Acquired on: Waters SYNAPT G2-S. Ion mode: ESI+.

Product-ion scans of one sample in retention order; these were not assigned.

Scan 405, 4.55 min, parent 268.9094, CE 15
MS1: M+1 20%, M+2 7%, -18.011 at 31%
- 121.0714 : 42
- 132.9038 : 98
- 139.0307 : 43
- 141.8938 : 25
- 149.9094 : 25
- 150.9186 : 27
- 151.9221 : 57
- 155.8597 : 100
- 156.8641 : 23
- 156.8886 : 37
- 164.0436 : 35
- 166.9317 : 84
- 170.2012 : 23
- 179.1190 : 33
- 180.9190 : 21
- 180.9257 : 62
- 182.1019 : 25
- 182.9366 : 27
- 185.0634 : 47
- 185.8906 : 53
- 194.9074 : 32
- 195.1120 : 37
- 205.9979 : 23
- 206.9082 : 32
- 209.0439 : 35
- 210.8855 : 33
- 212.8754 : 53
- 215.8096 : 32
- 225.0787 : 25

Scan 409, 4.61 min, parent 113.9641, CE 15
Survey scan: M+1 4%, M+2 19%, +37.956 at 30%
- 56.8996 : 100
- 80.8737 : 33
- 94.9709 : 33
- 102.9938 : 93

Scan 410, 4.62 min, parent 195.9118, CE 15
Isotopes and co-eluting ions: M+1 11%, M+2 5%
- 72.9371 : 32
- 75.9274 : 32
- 113.9616 : 81
- 117.9359 : 47
- 118.9179 : 100
- 129.0722 : 40
- 134.8923 : 55
- 134.9050 : 66
- 135.0471 : 40
- 138.9659 : 40
- 153.0452 : 40
- 156.8896 : 40
- 156.9640 : 38
- 159.8939 : 68
- 168.0794 : 62
- 184.1140 : 40
- 194.0669 : 51

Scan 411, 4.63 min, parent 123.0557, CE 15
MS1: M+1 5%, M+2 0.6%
- 77.0812 : 100
- 93.0314 : 56
- 123.0547 : 63

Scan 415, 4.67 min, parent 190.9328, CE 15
- 61.0153 : 36
- 65.9234 : 40
- 67.0389 : 41
- 72.9378 : 38
- 84.0050 : 36
- 103.0546 : 22
- 105.9585 : 22
- 105.9818 : 20
- 106.9838 : 22
- 109.0809 : 35
- 119.9413 : 30
- 122.9795 : 43
- 135.0430 : 68
- 136.0497 : 23
- 143.8744 : 23
- 151.0399 : 36
- 152.9859 : 100
- 153.8218 : 22
- 156.0437 : 25
- 161.1744 : 29
- 162.9676 : 24
- 170.0989 : 41
- 176.8353 : 27
- 177.0277 : 80

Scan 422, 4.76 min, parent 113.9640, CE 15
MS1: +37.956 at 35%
- 80.1091 : 66
- 105.5990 : 100

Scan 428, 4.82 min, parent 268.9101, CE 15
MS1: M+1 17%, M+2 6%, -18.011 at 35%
- 80.9682 : 52
- 107.0801 : 30
- 107.8868 : 46
- 131.0738 : 34
- 132.9024 : 84
- 132.9072 : 36
- 143.0730 : 30
- 148.8983 : 29
- 149.9046 : 100
- 155.8795 : 45
- 162.8774 : 54
- 167.9181 : 41
- 169.0633 : 46
- 172.9812 : 59
- 176.8620 : 30
- 180.9140 : 72
- 180.9215 : 31
- 186.8811 : 36
- 187.8770 : 79
- 198.9273 : 34
- 204.8811 : 34
- 209.0960 : 32
- 209.1419 : 29
- 211.8785 : 38
- 212.8705 : 29
- 213.0412 : 46
- 224.1198 : 34
- 224.2084 : 43
- 227.0876 : 30
- 228.1481 : 39
- 228.8926 : 38
- 229.0837 : 55
- 239.2986 : 34
- 260.8563 : 41
- 262.7995 : 75
- 264.7998 : 71

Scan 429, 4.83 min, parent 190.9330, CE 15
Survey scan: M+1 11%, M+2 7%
- 107.1448 : 37
- 129.0711 : 24
- 130.1329 : 27
- 130.9660 : 43
- 134.9926 : 26
- 135.0448 : 100
- 152.9009 : 24
- 173.0878 : 40
- 175.9194 : 37

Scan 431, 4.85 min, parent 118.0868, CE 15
- 118.0645 : 44
- 118.0835 : 100

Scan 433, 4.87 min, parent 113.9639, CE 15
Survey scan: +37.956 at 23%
- 52.9439 : 37
- 79.0061 : 100
- 80.8805 : 21
- 93.8784 : 18
- 105.0736 : 48

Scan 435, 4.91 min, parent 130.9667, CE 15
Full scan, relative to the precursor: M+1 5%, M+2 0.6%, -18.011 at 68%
- 98.1141 : 100

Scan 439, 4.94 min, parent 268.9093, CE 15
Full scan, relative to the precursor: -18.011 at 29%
- 71.0439 : 24
- 95.9642 : 13
- 97.9656 : 13
- 108.9714 : 25
- 118.9787 : 27
- 132.9059 : 23
- 136.8463 : 26
- 136.9051 : 17
- 138.8167 : 19
- 141.0100 : 20
- 143.1452 : 30
- 145.0657 : 25
- 148.8992 : 13
- 149.8506 : 21
- 150.9169 : 17
- 155.8549 : 23
- 158.8838 : 17
- 167.8740 : 20
- 168.8782 : 15
- 169.8691 : 21
- 172.1186 : 17
- 172.8579 : 33
- 172.9864 : 16
- 173.2153 : 19
- 188.8742 : 28
- 190.2381 : 15
- 190.8664 : 100
- 191.0564 : 35
- 194.1035 : 14
- 199.8890 : 25
- 210.8808 : 21
- 212.9423 : 20
- 213.7567 : 25
- 216.1351 : 16
- 229.8121 : 24
- 256.0206 : 22

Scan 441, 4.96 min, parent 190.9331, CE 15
- 62.0876 : 14
- 77.0405 : 20
- 78.0732 : 15
- 82.0673 : 31
- 107.0493 : 31
- 114.9733 : 31
- 120.9095 : 30
- 130.9070 : 18
- 135.0448 : 100
- 183.0127 : 15

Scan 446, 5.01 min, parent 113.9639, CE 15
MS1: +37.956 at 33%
- 52.1282 : 84
- 89.0393 : 100

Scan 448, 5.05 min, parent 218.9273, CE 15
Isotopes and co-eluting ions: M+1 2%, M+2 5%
- 80.0184 : 47
- 115.0543 : 69
- 119.1301 : 39
- 120.9533 : 78
- 125.1158 : 56
- 132.9036 : 47
- 133.9081 : 39
- 134.8895 : 86
- 149.9307 : 72
- 161.0278 : 42
- 163.0401 : 39
- 167.0026 : 100
- 167.9137 : 44
- 178.2215 : 72
- 180.9041 : 50

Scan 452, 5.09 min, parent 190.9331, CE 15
- 64.9368 : 40
- 77.0386 : 52
- 107.9593 : 32
- 122.0826 : 32
- 133.0765 : 32
- 133.9027 : 36
- 134.8934 : 100
- 135.0448 : 47
- 147.1156 : 34
- 149.9093 : 34
- 152.9108 : 34
- 162.1012 : 34
- 168.9248 : 57
- 170.9290 : 49

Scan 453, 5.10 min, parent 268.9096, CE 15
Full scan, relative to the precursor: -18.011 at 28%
- 113.0934 : 57
- 118.9237 : 36
- 120.9536 : 50
- 127.0579 : 43
- 134.9786 : 84
- 141.8828 : 53
- 147.0142 : 36
- 150.9125 : 57
- 155.8598 : 38
- 166.9054 : 48
- 168.9161 : 50
- 168.9238 : 48
- 173.8761 : 41
- 173.8967 : 52
- 182.8714 : 61
- 183.8763 : 50
- 185.8831 : 80
- 187.8570 : 43
- 189.8675 : 39
- 192.9129 : 34
- 196.8866 : 45
- 197.1270 : 34
- 198.9959 : 100
- 199.1347 : 59
- 210.8764 : 34
- 214.8626 : 36
- 217.8383 : 43
- 225.8817 : 39
- 227.1510 : 50
- 227.8821 : 66
- 228.8948 : 61
- 230.8873 : 52
- 231.0962 : 70
- 233.9500 : 70
- 253.8618 : 61
- 264.7970 : 48

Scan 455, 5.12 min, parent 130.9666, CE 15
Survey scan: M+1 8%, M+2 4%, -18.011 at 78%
- 76.9351 : 100
- 104.5443 : 68
- 115.9662 : 76

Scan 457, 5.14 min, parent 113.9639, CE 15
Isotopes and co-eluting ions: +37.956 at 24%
- 59.9127 : 25
- 62.0452 : 28
- 68.0685 : 31
- 72.8762 : 43
- 72.9136 : 26
- 93.0469 : 23
- 94.9499 : 100
- 101.0024 : 74
- 102.9005 : 38
- 106.9249 : 43
- 109.0981 : 30
- 111.9452 : 89

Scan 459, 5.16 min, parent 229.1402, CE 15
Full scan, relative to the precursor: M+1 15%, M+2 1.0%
- 99.9382 : 19
- 118.0698 : 28
- 128.8964 : 100
- 130.8950 : 19
- 132.9051 : 84
- 133.9019 : 21
- 134.9045 : 89
- 143.9491 : 23
- 148.9110 : 21
- 149.9089 : 31
- 150.9145 : 70
- 169.0724 : 23
- 181.9290 : 36
- 210.1077 : 22
- 219.8188 : 34

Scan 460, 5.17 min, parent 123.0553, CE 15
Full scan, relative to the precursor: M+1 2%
- 98.7637 : 100

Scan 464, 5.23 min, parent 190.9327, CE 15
- 58.9908 : 27
- 68.9835 : 30
- 86.8804 : 16
- 104.9571 : 15
- 107.0488 : 100
- 130.9071 : 34
- 132.0921 : 17
- 132.9037 : 52
- 135.0447 : 28
- 150.9118 : 33
- 151.9123 : 19
- 187.8538 : 16

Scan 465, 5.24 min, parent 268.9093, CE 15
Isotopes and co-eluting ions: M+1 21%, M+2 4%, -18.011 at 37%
- 113.9655 : 37
- 115.0044 : 53
- 132.9032 : 37
- 133.9067 : 89
- 148.9222 : 37
- 154.9833 : 66
- 162.0415 : 53
- 163.1684 : 53
- 178.0929 : 100
- 179.8927 : 63
- 186.7734 : 45
- 186.8876 : 55
- 192.8729 : 37
- 195.8214 : 53
- 198.9326 : 47
- 199.1063 : 50
- 202.0843 : 61
- 202.1070 : 42
- 208.9053 : 50
- 210.8775 : 68
- 222.8418 : 89
- 266.8199 : 82

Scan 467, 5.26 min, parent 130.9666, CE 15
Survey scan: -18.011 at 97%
- 115.9656 : 85
- 120.5019 : 100

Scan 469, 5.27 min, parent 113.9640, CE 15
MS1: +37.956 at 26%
- 58.9744 : 58
- 65.9674 : 59
- 102.0337 : 52
- 111.9412 : 100

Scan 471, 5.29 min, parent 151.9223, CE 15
- 73.9360 : 21
- 80.0510 : 66
- 90.0344 : 34
- 92.8972 : 20
- 95.0506 : 27
- 113.9638 : 56
- 119.0384 : 24
- 124.0218 : 100
- 128.0665 : 28

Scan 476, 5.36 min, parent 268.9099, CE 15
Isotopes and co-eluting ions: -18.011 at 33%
- 60.9042 : 29
- 111.9828 : 44
- 123.9518 : 52
- 139.8611 : 32
- 140.9188 : 55
- 161.9534 : 31
- 173.9101 : 34
- 190.9219 : 69
- 197.9243 : 95
- 199.9409 : 31
- 206.8976 : 53
- 207.0829 : 29
- 209.8694 : 55
- 210.1133 : 24
- 210.8838 : 31
- 212.8657 : 34
- 214.0440 : 100
- 228.8919 : 35

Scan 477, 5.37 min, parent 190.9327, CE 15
- 78.1108 : 84
- 91.0538 : 50
- 118.0644 : 42
- 130.9091 : 52
- 132.0694 : 68
- 132.9029 : 100
- 136.8795 : 74
- 149.9039 : 58
- 151.9178 : 41

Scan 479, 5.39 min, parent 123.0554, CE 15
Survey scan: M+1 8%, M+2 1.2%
- 82.0137 : 100
- 84.9297 : 54

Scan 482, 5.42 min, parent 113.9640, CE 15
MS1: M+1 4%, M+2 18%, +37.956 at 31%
- 66.5341 : 100
- 87.4701 : 88
- 107.1448 : 88

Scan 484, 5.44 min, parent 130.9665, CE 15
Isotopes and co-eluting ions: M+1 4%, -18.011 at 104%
- 83.9370 : 74
- 96.9566 : 50
- 115.9655 : 100

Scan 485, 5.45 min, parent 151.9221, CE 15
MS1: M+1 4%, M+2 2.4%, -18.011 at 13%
- 67.0711 : 100
- 73.0774 : 54
- 112.9552 : 34
- 113.9627 : 57
- 113.9663 : 14

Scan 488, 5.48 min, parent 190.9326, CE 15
- 60.9859 : 39
- 79.0535 : 95
- 102.9543 : 91
- 107.0499 : 52
- 115.8851 : 34
- 119.0239 : 48
- 132.8995 : 56
- 132.9056 : 34
- 135.0438 : 100
- 135.0495 : 37
- 150.9159 : 32
- 169.8525 : 48
- 181.0021 : 39

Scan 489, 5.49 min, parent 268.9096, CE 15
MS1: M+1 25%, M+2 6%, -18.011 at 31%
- 67.8855 : 36
- 72.9376 : 31
- 133.9118 : 32
- 138.9653 : 28
- 140.0313 : 23
- 143.9803 : 28
- 147.9118 : 39
- 149.9067 : 25
- 150.9118 : 48
- 155.8611 : 56
- 155.8781 : 27
- 168.8753 : 36
- 168.9282 : 29
- 169.8652 : 20
- 169.9271 : 20
- 171.8517 : 25
- 171.8747 : 21
- 172.8629 : 43
- 178.9050 : 25
- 182.9339 : 20
- 185.8851 : 19
- 186.9026 : 36
- 192.0639 : 52
- 195.9107 : 25
- 198.9311 : 31
- 199.8156 : 23
- 210.8794 : 39
- 240.7893 : 52
- 255.7385 : 100

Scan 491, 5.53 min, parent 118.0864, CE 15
- 118.0865 : 100
- 118.0910 : 17

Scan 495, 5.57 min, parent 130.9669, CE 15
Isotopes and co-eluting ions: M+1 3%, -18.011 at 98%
- 104.7616 : 100
- 124.9629 : 93

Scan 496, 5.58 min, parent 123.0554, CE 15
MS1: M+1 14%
- 123.0580 : 100

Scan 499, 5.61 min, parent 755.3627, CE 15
- 83.0618 : 25
- 205.2055 : 68
- 214.8024 : 22
- 224.9071 : 23
- 230.8243 : 33
- 316.1148 : 31
- 325.3035 : 29
- 344.1708 : 31
- 349.2171 : 31
- 364.1160 : 23
- 364.7191 : 22
- 364.9920 : 31
- 374.9891 : 23
- 391.3693 : 23
- 413.8252 : 23
- 435.6977 : 27
- 482.2063 : 27
- 491.2826 : 25
- 524.1307 : 25
- 613.5172 : 28
- 626.8870 : 35
- 638.2709 : 28
- 640.3320 : 22
- 644.3080 : 22
- 680.9941 : 26
- 687.3267 : 34
- 693.7992 : 23
- 695.5907 : 26
- 696.3289 : 48
- 717.8496 : 41
- 737.5320 : 40
- 741.9950 : 25
- 746.3740 : 60
- 746.6172 : 100
- 746.8605 : 29
- 747.3381 : 29

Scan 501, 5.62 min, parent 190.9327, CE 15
- 91.0537 : 65
- 107.0477 : 35
- 110.0080 : 42
- 110.8739 : 32
- 130.9666 : 38
- 132.9016 : 92
- 132.9067 : 85
- 138.9532 : 41
- 150.9145 : 39
- 161.9084 : 39
- 164.9713 : 27
- 174.0821 : 100

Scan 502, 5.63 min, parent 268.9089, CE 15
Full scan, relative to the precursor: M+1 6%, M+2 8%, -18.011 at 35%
- 56.9660 : 61
- 113.8978 : 46
- 133.9042 : 47
- 142.0647 : 82
- 148.9222 : 25
- 149.9094 : 65
- 153.9945 : 26
- 155.8569 : 51
- 156.8667 : 25
- 156.8950 : 33
- 159.0903 : 82
- 169.1932 : 32
- 173.8746 : 49
- 177.9220 : 54
- 180.1171 : 37
- 186.0549 : 40
- 188.8345 : 28
- 189.9491 : 32
- 190.8759 : 40
- 192.8593 : 58
- 198.9322 : 100
- 201.9929 : 25
- 208.8827 : 33
- 209.8742 : 25
- 210.8822 : 77
- 210.9334 : 47
- 226.9201 : 33
- 228.8896 : 65
- 236.8595 : 26
- 264.7978 : 46
